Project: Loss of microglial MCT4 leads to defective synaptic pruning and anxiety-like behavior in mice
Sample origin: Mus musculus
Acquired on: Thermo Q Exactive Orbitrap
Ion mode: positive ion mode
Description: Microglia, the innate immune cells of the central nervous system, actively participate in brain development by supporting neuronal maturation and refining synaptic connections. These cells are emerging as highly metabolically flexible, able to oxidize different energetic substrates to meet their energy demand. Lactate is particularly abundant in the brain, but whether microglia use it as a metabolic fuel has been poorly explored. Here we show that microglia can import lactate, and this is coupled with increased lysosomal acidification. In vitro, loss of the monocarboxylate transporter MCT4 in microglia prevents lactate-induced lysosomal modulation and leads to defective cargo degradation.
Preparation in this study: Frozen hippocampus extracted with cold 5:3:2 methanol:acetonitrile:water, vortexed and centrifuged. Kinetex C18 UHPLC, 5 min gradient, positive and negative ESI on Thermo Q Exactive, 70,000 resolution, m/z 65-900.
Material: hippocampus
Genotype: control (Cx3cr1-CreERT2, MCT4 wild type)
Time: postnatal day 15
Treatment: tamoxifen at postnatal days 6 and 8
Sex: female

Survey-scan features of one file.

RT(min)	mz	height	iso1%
0.70	656.138	1.0e6	-
0.70	129.018	8.6e5	-
0.70	162.076	8.5e5	-
0.70	217.130	8.3e5	-
0.70	163.054	7.4e5	-
0.70	119.049	7.1e5	-
0.70	433.106	6.6e5	-
0.71	182.081	1.0e7	11
0.71	150.059	8.5e6	-
0.71	146.027	3.7e6	-
0.71	241.155	3.0e6	12
0.71	136.076	2.6e6	-
0.71	133.032	2.3e6	-
0.71	165.055	2.1e6	-
0.71	153.041	8.9e5	-
0.71	113.035	8.5e5	-
0.71	218.139	8.1e5	-
0.71	176.056	1.4e7	6
0.71	158.045	3.6e6	-
0.71	125.987	1.5e6	-
0.71	149.024	9.8e5	-
0.71	271.985	8.2e5	-
0.72	98.984	4.3e6	-
0.72	214.011	1.4e6	10
0.72	153.139	1.0e6	-
0.72	261.058	7.8e5	-
0.72	199.041	6.8e5	12
0.72	83.060	1.9e7	-
0.72	172.957	3.0e6	-
0.72	86.097	1.8e6	-
0.72	174.954	8.8e5	-
0.72	143.997	7.7e5	-
0.73	81.521	2.6e6	-
0.73	98.512	1.0e7	-
0.73	90.526	6.2e6	-
0.74	102.034	1.2e7	-
0.74	132.102	7.2e6	6
0.74	97.534	9.9e5	-
0.74	105.520	8.5e5	-
0.76	182.985	1.1e7	-
0.76	127.980	4.2e6	3
0.76	89.507	3.4e6	-
0.76	234.957	2.7e6	3
0.76	124.059	2.5e6	-
0.76	81.521	2.3e6	-
0.76	110.522	1.5e6	-
0.76	193.930	9.7e5	-
0.76	169.006	2.3e6	4
0.76	145.990	2.0e6	-
0.76	218.984	1.3e6	-
0.76	173.985	7.1e5	-
0.76	123.058	6.9e5	-
0.79	102.034	1.0e7	-
0.80	83.060	1.3e7	-
0.80	81.521	2.0e6	-
0.80	371.037	1.0e6	-
0.80	172.977	8.1e5	-
0.81	98.512	1.2e7	-
0.83	308.091	1.8e7	11
0.83	330.073	1.4e6	9
0.83	307.083	8.1e5	22
0.84	176.056	1.7e7	6
0.84	198.037	1.5e7	6
0.84	158.045	4.5e6	7
0.84	227.011	3.9e6	6
0.84	271.001	2.0e6	7
0.84	159.028	1.6e6	5
0.84	88.039	1.6e6	-
0.84	150.059	1.4e6	4
0.84	148.532	1.4e6	-
0.84	405.023	1.1e6	14
0.84	255.029	8.5e5	9
0.84	195.029	7.5e5	13
0.84	137.024	1.0e6	-
0.84	220.019	9.5e5	7
0.85	113.964	1.1e7	-
0.85	159.969	2.2e6	-
0.86	83.060	9.5e6	-
0.87	159.969	2.4e6	-
0.87	182.082	1.4e6	10
0.88	98.512	1.5e7	-
0.88	90.526	8.5e6	-
0.89	81.521	2.0e6	-
0.90	89.507	3.1e6	-
0.91	113.964	1.3e7	-
0.91	159.969	2.8e6	-
0.93	102.034	1.1e7	-
0.94	81.521	2.5e6	-
0.95	89.507	3.3e6	-
0.95	305.098	1.6e6	11
0.96	291.070	1.5e6	11
0.96	269.088	1.5e6	11
0.97	132.102	5.9e6	6
0.97	159.969	3.0e6	-
0.97	86.097	1.3e6	5
0.98	90.526	1.0e7	-
1.02	113.964	1.4e7	-
1.02	83.061	1.1e7	-
1.02	89.507	3.7e6	-
1.03	90.526	9.8e6	-
1.04	89.507	3.6e6	-
1.05	98.512	1.7e7	-
1.05	83.060	1.4e7	-
1.05	90.526	1.0e7	-
1.05	81.521	3.1e6	-
1.05	143.997	1.8e6	-
1.05	102.034	1.5e7	-
1.10	89.507	3.7e6	-
1.10	102.034	1.8e7	-
1.10	90.526	1.1e7	-
1.10	81.521	2.9e6	-
1.10	159.969	2.5e6	-
1.13	159.969	2.3e6	-
1.15	120.081	3.1e6	8
1.15	89.507	4.8e6	-
1.17	182.985	1.5e7	5
1.17	159.969	2.4e6	-
1.17	83.060	1.6e7	-
1.17	167.013	6.2e6	4
1.17	89.507	4.9e6	-
1.17	125.986	4.0e6	3
1.17	139.018	2.8e6	4
1.17	97.992	2.0e6	2
1.17	109.023	1.8e6	13
1.17	102.536	1.7e6	-
1.17	143.040	1.6e6	5
1.17	158.003	1.2e6	-
1.17	128.951	7.7e5	-
1.17	130.008	7.2e5	-
1.18	113.964	1.6e7	-
1.19	111.039	2.6e6	-
1.19	122.547	1.3e6	-
1.19	199.988	7.7e5	4
1.20	98.512	1.7e7	-
1.20	102.034	1.7e7	-
1.20	166.087	3.2e6	-
1.23	98.512	1.8e7	-
1.26	90.526	1.0e7	-
1.28	98.512	1.8e7	-
1.30	143.997	1.9e6	3
1.30	83.061	1.3e7	-
1.30	159.969	3.2e6	-
1.32	113.964	1.5e7	-
1.33	91.028	7.6e5	-
1.33	102.034	9.8e6	-
1.34	113.964	1.6e7	-
1.34	159.969	4.1e6	-
1.36	99.531	2.6e6	-
1.39	81.521	2.1e6	-
1.39	98.512	1.6e7	-
1.39	102.034	9.4e6	-
1.39	141.959	6.8e6	3
1.39	89.507	2.8e6	-
1.39	143.997	2.1e6	-
1.40	90.526	1.0e7	-
1.40	79.018	2.6e6	-
1.40	70.013	1.2e6	-
1.40	120.024	1.1e6	-
1.40	88.023	8.4e5	-
1.41	89.507	2.8e6	-
1.41	81.521	2.0e6	-
1.41	83.060	8.6e6	-
1.43	81.521	2.2e6	-
1.45	89.507	3.3e6	-
1.47	83.061	1.0e7	-
1.47	81.521	2.3e6	-
1.51	98.512	1.8e7	-
1.51	111.968	8.7e5	-
1.51	131.974	6.3e6	-
1.52	113.964	1.7e7	2
1.52	90.526	8.7e6	-
1.53	99.014	1.2e6	-
1.54	83.060	1.1e7	-
1.55	89.507	3.6e6	-
1.57	90.526	8.2e6	-
1.58	102.034	9.6e6	-
1.58	158.962	1.6e6	-
1.59	98.512	1.9e7	-
1.59	81.521	2.2e6	-
1.60	90.526	8.2e6	-
1.60	97.515	1.2e6	11
1.61	113.964	1.7e7	-
1.61	159.969	3.6e6	-
1.62	98.512	1.8e7	-
1.63	81.521	1.8e6	-
1.64	83.060	1.2e7	-
1.64	183.989	6.7e5	-
1.67	159.969	2.8e6	-
1.68	194.118	3.2e6	11
1.68	90.526	7.0e6	-
1.69	98.512	1.8e7	-
1.70	94.045	8.2e5	-
1.70	89.507	5.5e6	-
1.71	153.139	3.0e6	8
1.71	239.149	1.0e6	-
1.72	83.061	2.8e7	-
1.72	188.071	1.0e7	12
1.72	205.097	9.2e6	11
1.72	81.521	2.2e6	-
1.72	300.202	1.1e6	-
